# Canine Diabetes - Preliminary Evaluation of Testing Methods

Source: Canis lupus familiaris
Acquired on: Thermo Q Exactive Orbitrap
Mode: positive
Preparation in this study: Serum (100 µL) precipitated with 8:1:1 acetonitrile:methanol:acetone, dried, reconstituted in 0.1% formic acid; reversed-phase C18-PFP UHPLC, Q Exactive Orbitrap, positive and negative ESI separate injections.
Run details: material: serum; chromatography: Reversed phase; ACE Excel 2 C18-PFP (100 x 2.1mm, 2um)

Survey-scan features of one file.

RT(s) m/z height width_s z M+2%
553 95.044 2.9e5 1 - -
553 83.517 2.4e5 1 - -
554 82.022 6.1e5 3 - -
554 152.036 2.7e5 2 2 -
554 143.031 2.0e5 2 - -
554 83.517 2.4e5 1 - -
554 79.018 2.4e5 2 - -
554 130.065 1.7e5 4 - -
556 102.006 3.1e5 11 - -
556 95.044 2.7e5 4 - -
556 90.507 2.2e5 3 - -
556 89.507 1.3e6 1 - -
557 279.120 2.9e5 3 - -
557 109.042 2.5e5 126 - -
557 79.018 2.6e5 3 - -
558 287.232 1.6e5 2 - -
558 82.022 6.4e5 2 - -
558 82.537 3.9e5 2 - -
559 183.078 1.2e6 2 1 -
559 102.061 3.1e5 99 - -
559 79.018 2.6e5 3 - -
559 88.076 2.5e5 118 - -
559 102.007 3.1e5 3 - -
560 90.507 2.4e5 2 - -
560 101.060 1.3e6 3 - -
560 208.154 8.3e5 3 1 -
560 236.185 2.2e5 3 1 -
561 170.553 6.1e5 2 2 -
561 131.106 5.3e5 4 1 -
561 82.537 3.8e5 1 - -
561 156.067 2.3e5 4 2 -
561 73.065 2.0e5 4 - -
561 170.046 3.4e5 2 - -
561 149.533 2.4e5 2 - -
561 130.050 1.8e5 2 - -
561 90.507 2.0e5 1 - -
561 220.136 4.6e5 2 1 -
561 159.065 1.8e5 2 - -
562 79.018 2.7e5 2 - -
562 82.022 6.3e5 3 - -
562 82.537 3.8e5 3 - -
562 90.507 2.5e5 2 - -
563 83.517 2.2e5 5 - -
563 251.125 1.8e5 2 - -
563 251.161 2.6e5 2 1 -
564 321.021 1.8e5 5 1 -
565 79.018 2.5e5 3 - -
565 90.507 2.2e5 2 - -
565 516.299 1.7e5 3 - -
565 82.022 5.7e5 1 - -
566 83.517 2.3e5 2 - -
566 267.120 2.3e5 2 1 -
567 102.006 2.9e5 6 - -
567 83.517 2.3e5 1 - -
567 216.159 3.1e5 2 1 -
567 198.148 1.8e5 2 1 -
567 82.022 5.9e5 5 - -
567 82.537 4.0e5 9 - -
567 345.226 4.0e5 2 1 -
567 79.018 2.7e5 2 - -
567 384.295 2.1e5 4 1 -
568 73.532 1.6e5 3 - -
568 239.125 3.2e5 3 1 -
568 89.507 1.3e6 3 - -
569 95.044 3.0e5 10 - -
569 79.018 2.4e5 2 - -
569 83.517 2.2e5 3 - -
569 212.604 1.7e5 4 - -
570 327.216 2.5e5 4 1 -
570 369.165 2.1e5 2 1 -
571 387.175 1.9e5 2 1 -
571 233.578 1.6e5 2 2 -
571 89.507 1.3e6 1 - -
571 79.018 2.6e5 1 - -
572 83.517 2.4e5 2 - -
572 218.211 3.3e5 2 1 -
573 82.022 6.5e5 5 - -
573 83.517 2.6e5 1 - -
573 79.018 2.4e5 2 - -
574 95.044 2.5e5 3 - -
574 103.031 4.5e5 140 - -
574 90.507 2.9e5 9 - -
575 102.006 3.1e5 16 - -
575 214.086 3.8e5 2 1 -
575 82.537 4.0e5 6 - -
575 82.022 6.0e5 2 - -
576 79.018 2.2e5 3 - -
576 77.999 1.6e5 5 - -
577 83.517 2.3e5 3 - -
578 345.226 2.1e5 2 1 -
578 82.022 6.0e5 2 - -
578 161.096 1.6e5 3 - -
579 79.018 2.3e5 2 - -
579 286.200 1.7e5 2 - -
580 90.507 2.7e5 2 - -
580 82.022 6.1e5 2 - -
581 82.537 3.5e5 4 - -
581 295.151 3.5e5 2 1 -
581 89.507 1.3e6 2 - -
581 99.014 2.2e5 4 - -
582 233.174 3.0e5 4 - -
582 255.156 2.5e5 4 1 -
582 83.517 2.1e5 4 - -
582 193.973 1.8e5 87 - -
583 147.062 2.9e5 14 - -
583 146.060 3.8e5 2 - -
583 88.076 2.5e5 34 - -
583 79.018 2.4e5 7 - -
584 95.044 2.6e5 1 - -
584 103.036 2.2e5 126 - -
584 82.537 3.7e5 2 - -
584 77.999 1.6e5 3 - -
584 99.014 2.3e5 3 - -
585 95.044 2.4e5 1 - -
585 83.517 2.3e5 2 - -
585 135.080 2.8e5 2 - -
585 141.127 1.7e5 5 - -
585 211.096 2.2e5 2 1 -
585 149.059 2.5e5 2 1 -
585 106.029 1.9e5 106 - -
586 110.522 1.0e6 225 - -
586 95.044 2.7e5 4 - -
586 82.022 6.1e5 7 - -
586 102.007 3.1e5 14 - -
587 89.507 1.3e6 1 - -
587 82.537 3.4e5 3 - -
588 286.200 2.2e5 3 1 -
588 295.151 2.1e5 2 1 -
588 79.018 2.7e5 2 - -
589 90.507 3.2e5 9 - -
589 79.018 2.0e5 1 - -
589 155.106 1.9e5 5 - -
590 82.537 3.4e5 1 - -
590 95.044 2.7e5 2 - -
590 82.022 5.9e5 3 - -
590 82.537 3.1e5 1 - -
590 516.298 6.3e5 4 1 7
590 498.288 5.2e5 3 1 9
590 533.325 5.2e5 3 1 -
590 480.277 2.5e5 4 1 -
591 162.067 3.8e5 2 2 -
591 554.245 2.6e5 4 1 10
591 90.507 3.2e5 1 - -
591 79.018 2.1e5 1 - -
591 203.127 1.7e5 2 - -
591 176.070 1.1e6 2 1 -
591 538.280 1.7e5 4 1 -
591 83.517 2.0e5 2 - -
592 92.522 3.9e5 9 - -
592 90.507 2.6e5 1 - -
592 82.537 3.4e5 4 - -
592 327.216 2.6e5 2 1 -
593 82.022 6.1e5 3 - -
593 363.216 4.9e5 2 1 -
593 79.018 2.4e5 3 - -
593 89.507 1.3e6 1 - -
593 393.162 2.0e5 2 1 -
594 153.044 2.9e5 2 - -
594 161.030 2.0e5 2 - -
594 173.557 6.4e5 3 2 -
594 231.076 3.8e5 2 1 -
594 162.049 2.1e5 2 - -
594 442.337 2.2e5 5 1 -
595 222.146 2.8e5 8 1 -
595 95.044 2.9e5 4 - -
595 223.169 3.7e5 4 1 -
596 327.216 2.6e5 2 1 -
596 83.517 2.2e5 5 - -
596 82.022 6.3e5 3 - -
596 82.537 3.0e5 2 - -
596 104.532 1.8e5 88 - -
596 90.507 3.4e5 5 - -
597 83.517 1.7e5 3 - -
598 220.133 2.1e5 2 1 -
598 82.537 3.1e5 5 - -
598 79.018 2.6e5 5 - -
599 200.164 4.8e5 7 1 -
599 216.159 2.7e5 2 1 -
599 79.018 2.4e5 1 - -
599 554.245 1.2e6 5 1 10
600 570.217 2.1e5 4 1 -
600 172.057 5.6e5 3 2 -
600 221.092 2.2e5 4 1 -
600 107.048 2.1e5 2 - -
600 160.549 1.8e5 2 - -
600 123.044 9.8e5 2 1 -
600 194.052 5.8e5 3 2 -
600 119.049 5.1e5 2 1 -
600 147.044 4.6e5 2 1 -
600 224.128 4.3e5 2 1 -
600 835.371 3.3e5 2 1 19
600 159.530 2.9e5 2 - -
600 201.570 2.1e5 2 2 -
600 346.070 1.9e5 2 1 -
600 151.544 1.2e6 3 2 -
600 245.044 8.1e5 2 2 -
600 304.115 4.3e5 2 1 -
600 273.075 2.4e5 2 2 -
600 175.535 2.2e5 2 - -
600 819.406 1.6e5 2 1 -
600 305.043 1.6e5 2 - -
600 212.164 2.3e5 2 - -
601 252.156 1.8e5 2 - -
601 111.541 7.4e5 7 - -
601 230.175 5.4e5 2 1 -
601 79.018 2.4e5 1 - -
601 169.122 1.8e5 24 - -
601 89.507 9.0e5 2 - -
601 377.185 2.4e5 2 1 -
601 82.022 4.1e5 2 - -
602 216.195 2.8e5 2 1 -
602 89.507 1.1e6 1 - -
602 265.081 4.9e5 3 1 -
602 90.507 3.5e5 3 - -
602 82.022 5.6e5 2 - -
602 220.133 2.1e5 2 - -
602 83.517 2.0e5 3 - -
603 223.169 2.8e5 5 1 -
603 79.018 2.1e5 2 - -
603 162.076 2.0e5 2 - -
603 222.146 1.7e5 5 - -
603 89.507 1.3e6 1 - -
603 349.257 1.7e5 2 - -
603 263.161 1.8e5 3 - -
604 89.507 1.3e6 1 - -
604 83.517 2.2e5 2 - -
604 237.109 2.1e5 2 1 -
604 361.200 1.9e5 2 1 -
604 82.537 3.4e5 3 - -
605 79.018 2.3e5 2 - -
605 82.537 3.1e5 2 - -
606 82.022 5.7e5 3 - -
606 89.507 1.3e6 2 - -
606 83.517 2.2e5 3 - -
606 91.504 1.6e5 1 - -
606 95.044 2.4e5 6 - -
606 102.141 1.6e5 2 - -
607 90.507 3.8e5 5 - -
607 102.006 3.0e5 7 - -
607 82.537 3.6e5 2 - -
608 513.271 1.7e5 2 2 -
608 102.006 3.1e5 11 - -
608 162.076 1.7e5 2 - -
609 99.014 2.5e5 20 - -
609 94.546 2.3e5 85 - -
609 73.532 1.6e5 1 - -
609 82.022 5.5e5 3 - -
609 83.517 2.5e5 1 - -
609 186.018 1.7e5 50 - -
609 82.537 3.2e5 2 - -
609 311.146 1.9e5 2 - -
609 104.532 1.6e5 74 - -
610 213.146 6.1e5 2 1 -
610 191.164 4.2e5 3 1 -
610 83.517 2.2e5 3 - -
610 91.504 1.7e5 3 - -
610 82.537 3.1e5 1 - -
611 347.230 2.9e5 2 1 -
612 82.022 5.8e5 11 - -
612 95.044 2.6e5 5 - -
612 89.507 1.3e6 1 - -
612 82.537 3.3e5 5 - -
614 349.257 1.6e5 2 1 -
614 83.517 2.0e5 2 - -
615 83.517 2.0e5 3 - -
616 79.018 2.1e5 4 - -
616 91.504 1.7e5 2 - -
616 92.522 3.6e5 7 - -
616 82.537 3.1e5 1 - -
616 89.507 1.3e6 3 - -
616 70.012 8.1e5 53 - -
617 221.091 1.9e5 2 1 -
618 102.007 2.9e5 15 - -
618 79.018 2.0e5 3 - -
618 193.973 1.9e5 50 - -
619 92.522 3.2e5 1 - -
619 90.507 4.8e5 13 - -
619 82.537 3.2e5 1 - -
619 95.044 2.8e5 9 - -
619 83.517 2.0e5 2 - -
619 500.378 2.3e5 5 1 -
619 79.018 2.0e5 2 - -
620 311.146 2.0e5 3 1 -
620 109.101 1.6e5 2 - -
620 335.221 1.1e6 2 1 4
620 353.231 9.6e5 2 1 4
620 216.606 7.9e5 2 2 -
620 317.210 3.4e5 2 1 -
620 82.537 3.3e5 2 - -
620 388.268 2.6e5 2 1 -
620 393.224 1.9e5 2 1 -
621 83.517 2.0e5 2 - -
621 89.507 1.2e6 2 - -
621 90.507 4.4e5 1 - -
622 82.537 3.2e5 5 - -
622 79.018 2.0e5 2 - -
622 83.517 2.0e5 2 - -
622 99.014 1.9e5 4 - -
622 427.266 1.8e5 2 1 -
622 387.273 1.8e5 2 - -
623 82.022 5.7e5 2 - -
623 291.216 2.3e5 4 1 -
623 90.507 4.7e5 3 - -
624 288.216 4.9e5 2 1 -
624 92.522 3.2e5 4 - -
624 313.198 2.0e5 5 1 -
624 79.018 1.9e5 2 - -
624 89.507 1.2e6 2 - -
624 99.014 2.0e5 10 - -
624 102.006 2.9e5 21 - -
625 79.018 1.8e5 4 - -
625 89.507 1.2e6 1 - -
625 83.517 1.9e5 1 - -
626 91.504 2.1e5 10 - -
626 82.537 3.4e5 4 - -
626 83.517 1.9e5 1 - -
626 90.507 4.7e5 2 - -
626 123.080 3.0e5 3 - -
627 89.507 1.2e6 1 - -
627 82.022 5.7e5 3 - -
627 520.279 4.4e5 2 2 -
627 92.522 3.4e5 5 - -
627 513.271 3.0e5 2 2 -
627 90.507 5.2e5 2 - -
627 311.146 2.0e5 2 1 -
627 387.273 2.3e5 2 1 -
627 422.310 1.7e5 2 1 -
628 427.266 8.7e5 2 1 -
628 405.284 5.6e5 2 1 5
628 242.632 3.8e5 2 2 -
629 90.507 5.5e5 2 - -
629 89.507 1.1e6 2 - -
629 82.022 5.3e5 2 - -
629 79.018 1.8e5 3 - -
629 155.106 3.0e5 4 1 -
629 83.517 2.0e5 2 - -
630 89.507 1.1e6 1 - -
630 92.522 3.5e5 3 - -
630 82.022 5.4e5 4 - -
631 83.517 2.0e5 2 - -
632 89.507 1.1e6 5 - -
632 79.018 2.0e5 2 - -
632 88.076 2.5e5 61 - -
632 226.179 1.1e6 2 1 -
633 266.172 6.2e5 2 1 -
633 82.537 2.9e5 2 - -
633 182.599 2.2e5 2 2 -
633 91.504 2.3e5 9 - -
633 102.062 2.5e5 5 - -
633 188.070 2.1e5 2 - -
634 92.522 3.3e5 9 - -
634 73.532 1.6e5 2 - -
634 82.537 2.9e5 1 - -
634 83.517 1.9e5 2 - -
634 102.007 2.8e5 4 - -
635 387.273 3.4e5 2 1 -
635 422.310 2.1e5 2 1 -
635 427.266 1.2e6 2 1 5
635 82.022 5.4e5 4 - -
635 242.632 2.9e5 2 2 -
635 405.284 3.4e5 2 1 -
636 79.018 2.2e5 2 - -
636 82.537 3.2e5 3 - -
636 323.145 1.6e5 3 1 -
636 89.507 1.1e6 1 - -
636 95.044 2.8e5 9 - -
636 83.517 1.8e5 3 - -
636 89.008 1.8e5 15 - -
636 99.014 1.7e5 7 - -
636 227.164 1.2e6 2 1 -
637 209.153 1.6e5 2 - -
637 114.091 1.6e5 3 - -
638 90.507 5.6e5 7 - -
638 82.537 2.6e5 1 - -
639 83.517 1.8e5 3 - -
639 155.143 1.7e5 8 1 -
639 89.507 9.6e5 1 - -
639 82.537 2.8e5 4 - -
639 79.018 1.9e5 3 - -
640 517.330 3.4e5 4 1 9
640 464.282 7.7e5 4 1 9
640 482.293 4.7e5 4 1 8
640 199.180 2.6e5 2 1 -
640 522.285 2.0e5 4 1 -
640 538.250 1.8e5 4 - -
640 180.528 2.0e5 2 2 -
640 256.107 2.8e5 2 1 -
641 527.287 5.9e5 2 2 -
641 520.279 3.4e5 2 2 -
641 167.070 3.2e5 2 1 -
641 214.180 2.2e5 13 - -
641 84.064 3.1e5 5 - -
642 210.185 4.0e5 2 1 -
642 208.080 3.5e5 2 2 -
642 295.153 2.8e5 2 1 -
642 83.517 2.1e5 2 - -
642 236.162 2.2e5 13 - -
642 92.522 3.1e5 14 - -
643 90.507 6.0e5 6 - -
643 82.022 4.9e5 8 - -
